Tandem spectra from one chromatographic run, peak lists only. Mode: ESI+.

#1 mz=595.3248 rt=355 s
102.0654  5, 133.0795  8,
134.0933  9, 136.0708  6,
136.1066  5, 146.0898  6,
166.0793  7, 168.0932  5,
175.0303  4, 177.1098  5,
180.0952  26, 181.0982  4,
215.1072  5, 226.0751  6,
243.1022  4, 267.1352  4,
272.0955  7, 283.1576  6,
287.1284  5, 299.1642  5,
301.0987  4, 305.1749  4,
309.1497  5, 327.1592  10,
343.1451  6, 344.1604  9,
345.1665  60, 346.1680  23,
351.0973  5, 413.2038  4,
469.2333  7, 470.2467  100,
471.2494  27, 472.2470  12,
593.3134  12, 595.3257  72

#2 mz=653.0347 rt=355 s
102.0628  32, 117.0852  18,
124.0738  26, 131.0494  16,
133.0810  97, 134.0813  18,
146.0861  55, 155.0901  30,
166.0778  21, 168.0947  29,
177.1026  29, 180.0957  100,
188.0618  20, 189.1142  20,
203.1391  22, 215.1265  20,
235.0911  17, 239.0986  19,
262.1200  23, 277.2054  16,
301.1391  18, 303.1539  21,
347.1449  16, 373.1503  18,
395.1039  19, 411.1923  19,
416.1325  16, 464.1405  17,
491.1592  17, 524.1402  16,
565.2807  16, 571.1595  17,
617.2230  29, 635.3384  16,
639.1448  26, 651.3165  21

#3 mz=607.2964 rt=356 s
124.0722  4, 164.0661  6,
168.0974  2, 180.0970  100,
181.1011  10, 182.0770  10,
287.1315  3, 303.1627  42,
304.1662  8, 315.1278  5,
482.2133  11, 483.2164  5,
484.2642  3

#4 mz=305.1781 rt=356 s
96.0799  6, 110.0594  7,
118.0604  6, 120.0776  18,
121.0845  12, 122.0585  8,
122.0927  27, 124.1214  6,
125.0555  7, 134.0918  15,
134.1082  10, 136.0717  22,
138.0899  18, 151.0714  10,
162.0489  6, 162.0843  11,
164.0651  33, 164.1015  12,
166.0794  8, 168.1152  6,
177.0470  6, 179.0852  7,
180.0971  100, 182.1105  50,
183.0760  6, 185.1288  8,
186.0920  6, 198.0799  6,
200.0984  9, 206.0876  8,
229.1297  7, 245.0696  9,
245.0793  6, 247.1722  9,
281.1148  7, 286.1029  8

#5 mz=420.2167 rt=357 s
123.0438  4, 126.0902  4,
130.0616  5, 130.0794  6,
163.0179  4, 173.1209  5,
178.0875  5, 180.0942  29,
181.1050  4, 185.0874  5,
199.1105  4, 225.0559  5,
232.0667  5, 232.0879  4,
235.1157  10, 252.1286  4,
267.1486  4, 280.0693  4,
283.1863  5, 289.9076  4,
293.1199  5, 294.0743  6,
294.1289  12, 295.1360  100,
296.1414  24, 297.1045  4,
297.1389  7, 315.2005  5,
327.2234  4, 346.1759  5,
348.1229  4, 365.2843  4,
381.1931  4, 402.2144  4,
418.2809  9, 420.2214  9

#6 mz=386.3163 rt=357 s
121.0973  3, 124.0716  3,
136.0687  4, 145.1036  5,
147.1132  3, 159.1053  5,
160.0455  4, 163.0585  3,
173.1319  4, 176.1041  3,
180.0964  5, 181.0746  4,
185.1256  3, 187.1186  4,
198.1781  5, 201.1238  6,
208.0634  4, 216.1913  16,
217.1615  4, 217.1921  4,
219.1315  4, 241.1533  5,
244.1195  5, 249.1545  3,
250.2195  3, 266.0775  3,
267.0939  4, 293.1760  4,
306.0328  3, 315.1758  3,
327.1587  4, 330.0738  3,
347.0911  3, 349.1100  3,
367.0414  5, 386.3140  100

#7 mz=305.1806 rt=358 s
105.0646  10, 120.0802  16,
121.0862  24, 122.0958  21,
125.0610  14, 126.0886  19,
133.0586  10, 134.0959  18,
136.0730  28, 136.1076  15,
138.0871  38, 148.0313  11,
153.0169  15, 157.0990  15,
162.0914  12, 164.0397  12,
164.0671  50, 166.0877  10,
175.0450  11, 177.0852  13,
179.0901  13, 180.0995  100,
181.1000  17, 182.0760  18,
182.1137  31, 183.1150  13,
189.0434  10, 193.1031  11,
208.1219  11, 211.1194  10,
244.1002  15, 245.1012  12,
247.1801  11, 249.0787  10,
287.1352  16, 301.1592  10

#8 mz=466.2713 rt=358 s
107.0845  13, 108.0424  12,
110.0594  11, 119.0833  11,
121.0991  14, 125.0934  30,
133.0971  14, 135.0786  11,
136.0367  50, 137.0387  15,
147.1150  13, 151.1071  20,
154.0478  85, 155.0477  10,
157.0952  11, 159.1149  10,
161.1286  12, 163.1099  15,
163.1479  13, 166.0867  11,
171.0957  18, 174.0513  100,
175.0581  13, 175.1062  10,
175.1429  20, 180.0975  18,
187.1376  19, 189.1116  11,
196.0883  10, 277.2104  14,
301.1511  15, 323.1372  10,
324.1488  11, 345.1816  11,
352.1678  11, 375.2068  10

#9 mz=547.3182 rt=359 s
120.0793  4, 124.0749  3,
126.0910  3, 133.0857  5,
137.0602  3, 159.0829  3,
160.0730  4, 166.0821  3,
174.0675  3, 180.0979  10,
187.0847  3, 227.1510  4,
229.1349  3, 243.1372  3,
248.1370  3, 257.1595  3,
273.1584  3, 285.1493  3,
293.1739  3, 298.1617  4,
299.1703  100, 300.1771  85,
301.1808  17, 302.1850  4,
351.2209  5, 379.1803  3,
411.2220  3, 422.2330  4,
423.2430  12, 424.2519  16,
425.2569  11, 426.2609  10,
545.3106  4, 545.3204  6,
545.3521  3, 547.3212  18

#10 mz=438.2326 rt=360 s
103.0516  3, 107.0867  3,
108.0816  2, 121.1008  2,
126.0891  12, 130.0630  100,
131.0667  9, 133.0661  2,
134.1065  2, 147.1149  2,
151.1207  4, 156.0736  3,
162.0963  2, 166.0827  11,
168.0996  4, 180.0984  3,
184.0939  3, 199.1243  2,
205.0964  2, 207.1107  8,
237.1538  2, 276.0486  2,
291.1640  25, 291.2107  2,
292.1689  6, 295.1446  2,
309.1770  5, 310.1780  4,
313.1519  2, 315.1281  3,
436.2341  3

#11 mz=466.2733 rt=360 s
105.0693  7, 107.0832  8,
108.0410  14, 109.0983  7,
119.0839  8, 123.1150  7,
125.0939  27, 133.0977  7,
136.0378  65, 143.1057  8,
151.1093  9, 154.0477  100,
161.1297  20, 168.0994  11,
171.0998  25, 174.0515  50,
175.0553  10, 180.0992  20,
187.1429  10, 189.0883  7,
189.1080  9, 197.0574  8,
199.1444  7, 211.1422  7,
216.0640  6, 230.0978  6,
259.1983  9, 277.2134  11,
278.2144  7, 287.1945  6,
289.2072  10, 301.1502  10,
319.0825  6, 330.1638  8,
393.2365  7, 464.2878  8

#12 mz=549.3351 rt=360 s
102.0694  4, 133.0860  2,
145.1029  2, 161.0512  2,
180.0983  8, 227.1515  3,
232.1268  3, 252.1194  2,
265.1564  2, 284.1523  2,
299.1708  68, 300.1776  100,
301.1822  39, 302.1887  6,
422.2352  4, 423.2492  5,
424.2523  24, 424.3286  2,
425.2598  19, 425.3293  3,
426.2681  10, 427.2750  3,
530.1672  3, 547.2532  3,
547.3383  9, 549.3365  33

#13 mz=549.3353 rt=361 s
102.0650  2, 130.0612  3,
133.0864  3, 180.0988  3,
227.1508  3, 241.1690  3,
257.0800  2, 285.1543  3,
299.1711  63, 300.1791  100,
301.1828  39, 302.1882  6,
423.2422  5, 424.2531  23,
425.2600  21, 426.2657  10,
427.2722  5, 547.3223  5,
549.3358  32

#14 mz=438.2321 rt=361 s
103.0606  5, 120.0805  5,
123.0908  5, 126.0896  16,
130.0632  100, 131.0665  20,
133.0641  4, 140.0679  4,
160.0743  4, 166.0840  15,
167.0873  4, 168.0984  6,
180.1011  10, 197.1306  5,
199.0935  4, 201.1193  4,
204.1101  4, 206.1033  4,
207.1085  7, 208.1093  6,
209.1128  4, 213.1609  4,
222.1131  4, 226.1304  4,
231.1467  4, 251.1161  4,
251.1705  3, 269.1827  4,
287.1188  4, 291.1643  25,
292.1681  6, 300.1500  4,
309.1771  8, 311.1406  5,
374.1988  4, 423.2145  4

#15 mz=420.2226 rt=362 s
120.0764  11, 121.0628  6,
126.0903  7, 130.0636  10,
145.1007  9, 147.1116  8,
157.1002  8, 159.1171  8,
164.0643  7, 169.0359  6,
178.1163  7, 180.1006  26,
197.1280  8, 206.0500  6,
213.1166  5, 219.0899  6,
229.9033  6, 233.0983  6,
235.1239  10, 236.1208  9,
244.0945  8, 251.1351  6,
264.2874  5, 281.1327  5,
282.1255  8, 294.1314  9,
295.1394  100, 296.1411  39,
305.0843  8, 320.0525  7,
329.1502  7, 345.1784  6,
384.0507  18, 385.0461  7,
402.1258  9, 420.2280  7

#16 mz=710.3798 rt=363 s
133.0836  10, 166.0832  6,
168.1025  8, 180.0990  35,
192.0609  7, 197.1324  6,
227.1757  7, 257.0732  6,
292.1706  8, 293.1255  11,
293.1796  7, 307.1805  8,
386.2039  6, 405.2133  6,
406.1380  6, 418.2067  7,
433.1002  6, 459.2119  18,
460.2156  18, 461.2233  7,
501.0952  9, 564.2723  9,
570.1374  7, 583.2754  7,
583.3264  6, 584.2942  7,
585.2969  44, 586.2984  23,
587.2909  7, 588.1696  7,
674.6195  6, 695.2242  7,
707.2930  6, 708.2689  8,
708.3685  15, 710.3809  100

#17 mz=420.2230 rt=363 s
109.0967  7, 110.0726  8,
117.9608  6, 131.0831  7,
136.0729  10, 137.0545  7,
145.0959  7, 151.1054  7,
164.0674  14, 166.0769  8,
180.0997  9, 200.1525  6,
211.1506  8, 230.1568  9,
234.0656  6, 236.1197  7,
251.1503  6, 256.1264  7,
277.1895  7, 293.1627  7,
294.1309  8, 295.1401  100,
295.1805  10, 296.1420  35,
300.1727  6, 319.1268  6,
338.0504  6, 357.1550  6,
367.1641  6, 375.1715  7,
377.2342  11, 384.0524  8,
385.0410  10, 402.0888  7,
402.1700  7, 418.2033  8

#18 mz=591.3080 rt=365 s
108.0804  3, 124.0757  3,
126.0911  5, 134.0975  3,
155.0654  3, 168.0983  5,
180.0982  12, 255.1463  4,
273.1232  3, 297.1187  24,
298.1188  5, 299.1341  38,
300.1378  7, 301.1427  5,
303.1628  4, 318.1367  3,
330.0843  3, 343.1328  4,
343.1577  6, 344.1663  10,
345.1751  10, 346.1846  3,
372.1320  3, 406.2059  5,
448.2076  7, 449.2160  3,
464.2104  64, 465.2149  26,
465.8823  3, 466.2266  100,
467.2301  25, 468.2377  14,
469.2496  4, 470.2575  10,
589.2979  13, 591.3065  26

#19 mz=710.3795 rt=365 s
101.0578  10, 133.0843  10,
155.0674  10, 156.0743  13,
166.0873  10, 168.0996  16,
180.0993  42, 219.1077  9,
221.1390  9, 245.1049  11,
262.1301  10, 293.1876  12,
303.1692  15, 333.1292  10,
373.2700  10, 405.1860  9,
413.3137  12, 418.2075  14,
427.2693  11, 431.1680  11,
458.1934  18, 460.2091  10,
479.1720  10, 507.2493  9,
570.1415  21, 577.3030  11,
583.2792  13, 584.2931  12,
585.1995  10, 585.3018  41,
586.2978  16, 587.3058  10,
588.1588  17, 695.2429  10,
708.3658  28, 710.3775  100

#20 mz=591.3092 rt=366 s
134.0949  4, 159.1198  2,
166.0844  4, 178.0854  4,
180.0983  9, 253.1314  3,
271.1425  2, 287.1323  3,
297.1189  16, 298.1227  4,
299.1351  46, 300.1374  10,
301.1449  6, 303.1657  3,
305.1066  3, 344.1652  3,
345.1752  4, 348.2034  3,
349.2041  2, 391.1746  3,
404.1901  3, 405.1856  2,
406.2080  8, 420.2234  2,
464.2117  42, 464.2802  3,
464.3109  2, 465.2147  18,
466.2258  100, 466.3206  3,
467.2293  27, 468.2375  9,
469.2405  4, 470.2552  7,
589.2943  9, 591.3084  24

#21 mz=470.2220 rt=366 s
107.0833  3, 120.0809  3,
133.0996  3, 137.0203  3,
137.0932  3, 145.0965  5,
150.1322  3, 151.0695  3,
155.0500  2, 159.1148  3,
161.1302  3, 165.0892  3,
166.0813  3, 169.1031  3,
171.1168  2, 173.0963  3,
177.0883  3, 180.1007  13,
181.0985  4, 185.1248  3,
195.0558  2, 200.1104  2,
203.1025  3, 211.1504  3,
213.1319  2, 245.0520  3,
257.1577  2, 273.1575  5,
276.0059  4, 301.1505  100,
302.1544  23, 303.1574  4,
319.1853  8, 320.1900  4,
414.2153  3, 450.1421  2

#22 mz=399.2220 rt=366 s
107.0480  30, 107.0846  7,
108.0785  33, 116.0664  8,
119.0854  6, 121.0965  6,
126.0906  12, 130.0843  8,
139.1060  8, 150.0880  30,
154.1208  7, 166.0822  11,
168.0998  100, 169.1037  18,
171.1128  7, 173.1347  7,
180.0981  12, 190.0798  9,
199.1440  6, 200.1278  8,
213.0518  6, 224.1828  6,
231.1117  8, 233.1581  6,
259.1340  6, 274.1376  14,
275.1669  27, 276.1821  6,
279.9330  6, 286.1975  9,
293.1149  6, 293.1799  16,
294.1903  7, 333.0784  6,
381.1356  7, 397.1764  6

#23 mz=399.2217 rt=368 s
107.0487  37, 108.0552  12,
108.0789  28, 126.0881  16,
135.0753  9, 150.0887  26,
151.0728  10, 166.0836  10,
168.0988  100, 169.1015  9,
171.1126  11, 180.1010  10,
191.0926  8, 197.1298  10,
200.1282  19, 207.1504  8,
222.1140  11, 228.0539  9,
230.0755  8, 232.0944  9,
234.1580  13, 243.1197  10,
247.0853  8, 252.1221  12,
259.1575  9, 264.1245  10,
273.1329  8, 274.1387  22,
275.1728  23, 282.1290  19,
293.1803  18, 302.2237  9,
331.1372  9, 336.1039  8,
343.1689  8, 351.1606  11

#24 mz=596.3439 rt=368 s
110.0725  8, 120.0787  8,
126.0906  12, 133.0637  8,
166.0845  19, 168.1000  13,
178.0804  8, 180.0647  7,
180.0990  33, 221.1281  8,
271.0717  8, 272.0843  10,
293.1776  8, 302.0949  7,
332.1049  19, 333.1101  12,
343.0959  7, 343.1586  9,
344.1640  13, 345.1782  33,
346.1796  9, 347.1770  11,
416.1681  8, 444.1930  7,
450.1418  10, 468.1581  8,
468.2372  19, 469.2493  11,
470.2552  100, 471.2611  18,
472.2741  8, 535.2471  7,
581.1184  8, 593.3344  9,
594.3427  15, 596.3495  24

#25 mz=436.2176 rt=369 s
106.0658  4, 108.0807  4,
116.0470  6, 117.0710  4,
126.0905  5, 130.0630  25,
133.0996  4, 144.0426  100,
145.0457  10, 148.0416  4,
148.0733  4, 150.0877  5,
152.0652  3, 157.0911  3,
164.0692  10, 166.0495  4,
166.0849  6, 168.0989  6,
171.1123  6, 180.0978  7,
181.1013  4, 182.0744  5,
185.1169  5, 186.1310  3,
199.1196  5, 227.1506  3,
251.1142  7, 255.1454  18,
275.1710  6, 291.1085  6,
292.1268  3, 303.1689  6,
309.1203  6, 311.1343  7,
373.2570  4, 433.3456  3

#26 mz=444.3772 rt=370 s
56.0769  5, 101.0392  5,
107.0840  6, 110.0686  6,
124.0741  6, 135.1141  9,
146.0146  6, 161.0541  5,
161.0919  6, 168.1064  5,
179.0763  6, 180.0992  18,
181.0905  7, 203.1391  7,
211.0307  5, 211.1284  8,
218.1573  6, 241.1258  6,
243.1022  6, 255.1013  7,
259.1404  5, 270.7381  5,
277.2214  6, 287.1329  6,
301.1578  8, 301.2122  7,
302.1429  6, 315.1921  6,
332.1799  6, 335.2337  7,
355.0662  7, 356.1044  5,
363.1913  6, 408.2053  8,
441.1631  5, 444.3780  100

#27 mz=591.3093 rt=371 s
126.0915  9, 138.0905  6,
166.0836  9, 178.0851  6,
180.0983  18, 181.1068  5,
243.1346  7, 272.0825  7,
288.1422  6, 297.1227  10,
298.1262  9, 299.1341  33,
299.1716  8, 300.1371  15,
301.1773  5, 303.1602  7,
314.1001  6, 330.0968  8,
332.1042  9, 343.0986  7,
344.1666  6, 345.1769  8,
347.1841  7, 353.1566  6,
432.1497  5, 450.1479  17,
464.2137  21, 465.2200  19,
466.2267  100, 467.2324  39,
468.1591  7, 468.2313  12,
470.2604  28, 484.1533  5,
589.2878  7, 591.3103  28

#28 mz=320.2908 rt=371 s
91.0539  20, 92.0570  12,
95.0823  12, 107.0839  17,
108.0810  20, 110.0935  12,
114.0601  14, 123.1108  19,
135.1155  12, 139.0569  12,
140.0102  12, 161.0338  15,
161.0666  12, 179.0818  12,
180.0540  12, 180.0980  17,
188.0765  15, 194.1006  17,
196.0967  13, 196.1272  24,
198.0686  14, 202.0863  12,
208.0525  21, 224.1295  12,
225.0488  13, 228.2268  67,
229.1478  12, 229.2354  20,
236.0871  12, 252.1192  12,
256.2135  13, 276.0854  12,
283.0582  16, 287.1475  12,
301.1085  13, 320.2890  100

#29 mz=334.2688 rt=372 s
91.0538  17, 95.0854  5,
117.0691  6, 119.0830  12,
131.0452  5, 131.0823  5,
136.0676  4, 139.0744  4,
145.0616  6, 146.1072  5,
147.0739  8, 149.1439  4,
155.0492  4, 161.0413  4,
174.0948  4, 177.0544  6,
179.0710  5, 180.0940  6,
189.0551  8, 210.1104  6,
213.1611  4, 219.0166  4,
223.1099  4, 226.1450  5,
239.1327  4, 242.2080  100,
242.2443  5, 243.2095  33,
259.0691  4, 259.1266  5,
282.1175  6, 287.1943  6,
305.0812  4, 316.2289  4,
330.1359  4, 334.2697  76

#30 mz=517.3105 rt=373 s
107.0823  28, 109.0988  27,
126.0887  37, 131.0825  25,
135.0752  24, 137.0563  23,
144.0798  30, 153.0508  23,
166.0862  23, 168.0975  26,
173.1273  38, 175.1448  25,
180.0980  100, 185.1293  26,
187.1413  40, 189.1615  24,
193.0788  22, 195.1109  22,
199.1437  38, 203.1388  27,
211.1380  52, 217.1289  24,
260.1502  24, 312.1367  25,
326.0996  22, 346.1737  22,
377.1388  24, 382.1985  25,
410.1922  23, 418.2581  24,
437.3026  22, 455.3013  34,
469.2919  31, 479.2205  22,
514.3050  22, 515.3165  22

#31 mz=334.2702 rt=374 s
91.0524  36, 92.0558  7,
97.0624  5, 119.0825  11,
120.0751  5, 133.0955  6,
135.1238  6, 137.0600  8,
145.0625  5, 146.0745  5,
147.0419  6, 147.0810  7,
149.1318  7, 151.0752  13,
157.0622  5, 162.0538  5,
167.0289  5, 174.1395  5,
177.0535  11, 185.0618  5,
187.0584  7, 191.1448  6,
195.0782  5, 199.8209  5,
207.0502  5, 210.1053  7,
215.0962  5, 219.0726  6,
240.1112  7, 241.1893  7,
242.2064  100, 243.2113  27,
287.1222  5, 301.1479  10,
326.1069  5, 334.2682  71

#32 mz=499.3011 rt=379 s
124.0753  21, 126.0878  24,
131.0854  33, 133.1004  21,
143.0838  21, 145.0983  33,
149.0948  34, 159.1122  23,
168.0979  30, 171.1120  50,
173.1319  22, 175.1436  34,
180.1001  100, 185.1269  21,
187.1440  26, 188.1398  22,
189.1221  22, 191.1764  23,
199.1462  21, 203.1390  32,
243.1733  21, 246.1426  23,
252.1340  22, 253.1354  44,
258.1378  33, 269.0455  27,
269.1046  25, 287.1099  30,
288.1123  21, 300.1468  42,
301.1459  33, 305.1183  24,
306.1192  24, 415.2440  22,
419.1816  24, 435.2891  23

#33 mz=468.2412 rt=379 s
108.0777  8, 109.0993  8,
119.0846  8, 130.0632  16,
134.0906  6, 136.0405  7,
149.0932  8, 151.0725  9,
154.0505  7, 159.1136  10,
160.0733  100, 161.0758  9,
164.1049  7, 166.0834  14,
168.0981  7, 171.1100  7,
180.0989  24, 181.1049  10,
183.1129  6, 195.0644  6,
212.1206  9, 213.1623  7,
234.1121  7, 257.1358  6,
257.1857  9, 261.1537  11,
271.1436  7, 274.1708  7,
289.1606  7, 289.2058  6,
293.1753  9, 296.1388  7,
301.1515  11, 317.2294  8,
319.2336  8, 408.1947  13

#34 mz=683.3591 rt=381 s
120.0751  7, 126.0887  16,
129.1015  9, 130.0651  8,
162.0934  8, 164.0680  9,
180.0994  27, 194.1171  22,
211.1419  8, 219.0813  8,
220.0954  20, 222.1088  7,
248.0914  11, 262.1224  7,
266.0991  100, 267.1012  9,
303.1634  13, 305.1833  10,
319.1960  9, 345.1771  13,
352.1539  9, 353.2227  9,
380.1391  7, 390.1681  9,
434.1936  10, 435.2108  7,
437.0719  8, 455.1861  8,
508.2252  7, 561.3156  9,
574.1602  8, 595.3448  7,
636.1879  7, 663.2322  7,
681.4205  7, 683.3691  11

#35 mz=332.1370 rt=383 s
93.0692  13, 95.0842  13,
108.0797  9, 109.0993  17,
119.0867  9, 147.1142  12,
151.1108  14, 157.0954  9,
159.0146  9, 159.0823  17,
161.0564  9, 173.1036  11,
175.1060  12, 176.0779  9,
177.0816  10, 180.0953  10,
184.0988  18, 198.1001  42,
203.1445  11, 205.0770  33,
206.1165  9, 207.0787  9,
211.0247  9, 215.0643  33,
216.0693  39, 216.1023  10,
217.0757  100, 218.0788  24,
223.1692  9, 226.1097  11,
231.0791  27, 231.1137  9,
241.1306  12, 245.1019  10,
301.0795  10, 332.1390  52

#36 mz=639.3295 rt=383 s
108.0438  4, 120.0778  2,
126.0876  2, 161.0640  3,
164.0723  2, 166.0837  3,
168.0662  3, 180.0992  100,
181.1028  12, 181.1304  3,
182.0921  2, 210.1111  4,
242.0796  3, 257.1306  3,
286.1072  4, 287.1393  3,
289.1595  2, 305.1835  5,
306.1886  3, 335.1874  2,
343.1610  2, 344.1731  2,
345.1775  5, 347.1547  52,
348.1593  10, 355.2465  3,
396.0775  2, 401.1611  2,
418.0799  2, 448.1709  2,
459.1531  2, 460.5213  3,
470.2567  6, 471.2657  6,
553.2681  2, 625.1213  2

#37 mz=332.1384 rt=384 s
89.0636  8, 109.0985  10,
119.0833  11, 130.0611  10,
137.0568  10, 143.0704  11,
148.1103  8, 149.0543  8,
149.1271  7, 159.1075  14,
160.8145  7, 161.0484  8,
161.1264  10, 167.1417  9,
171.0885  10, 178.0725  7,
186.0377  8, 189.1577  11,
198.1006  31, 199.1070  13,
205.0797  14, 206.0824  12,
215.0593  20, 216.0697  11,
217.0754  100, 218.0841  11,
219.0696  8, 230.1148  7,
232.0860  7, 255.0336  7,
255.0918  10, 256.1119  7,
257.1054  10, 279.2283  11,
281.1021  8, 285.1189  10

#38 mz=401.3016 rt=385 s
107.0851  33, 123.0780  23,
131.0882  20, 133.1035  22,
135.1148  56, 145.1009  31,
146.1017  22, 148.0686  27,
154.1203  22, 155.1064  24,
162.0826  21, 166.0845  28,
175.0763  23, 179.0753  21,
180.0976  23, 188.0640  25,
195.1147  34, 207.9067  22,
215.0871  29, 216.0999  42,
236.1553  23, 242.1148  33,
247.1475  22, 271.2522  26,
281.0778  27, 291.1703  21,
301.0746  23, 303.0784  24,
325.0243  24, 337.1162  24,
341.1765  24, 353.0917  21,
365.2710  28, 385.2860  25,
398.3328  43, 399.3397  100

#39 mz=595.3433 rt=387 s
150.0876  10, 166.0862  8,
168.1006  13, 180.1000  44,
181.1005  8, 206.0821  11,
270.1598  9, 280.1217  8,
301.2072  8, 302.1542  8,
303.1681  11, 304.1162  8,
305.1767  14, 314.1259  8,
323.1464  9, 327.1661  8,
329.1901  10, 345.1772  70,
345.2438  10, 347.1913  10,
381.2026  11, 400.2219  9,
409.1911  8, 420.2296  14,
427.1771  9, 451.1697  8,
468.1562  11, 470.2618  100,
471.2594  43, 472.2724  11,
520.2106  10, 577.2368  9,
577.3369  8, 581.3061  8,
593.3250  17, 595.3422  55

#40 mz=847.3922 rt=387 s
120.0772  25, 127.0811  25,
130.0630  25, 130.0833  24,
136.0746  23, 146.0594  75,
155.0767  30, 168.0992  45,
180.1013  100, 182.0818  24,
183.1450  58, 199.1098  35,
211.1411  30, 217.1289  64,
233.1260  30, 243.1064  32,
257.1198  24, 261.1248  28,
265.1323  39, 266.0934  25,
268.1628  62, 269.1251  23,
291.1103  42, 293.1258  50,
299.1275  24, 300.1331  47,
309.1176  54, 338.1837  37,
355.1199  29, 413.2106  49,
414.2370  23, 595.3481  26,
619.2272  27, 667.2635  24,
734.3012  38, 847.3963  97

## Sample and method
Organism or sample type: Homo sapiens
Instrument: maXis
Study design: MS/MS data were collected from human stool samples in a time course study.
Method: maXis instrument, MS/MS
Material: stool
Data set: Human Stool Study from Human Stool
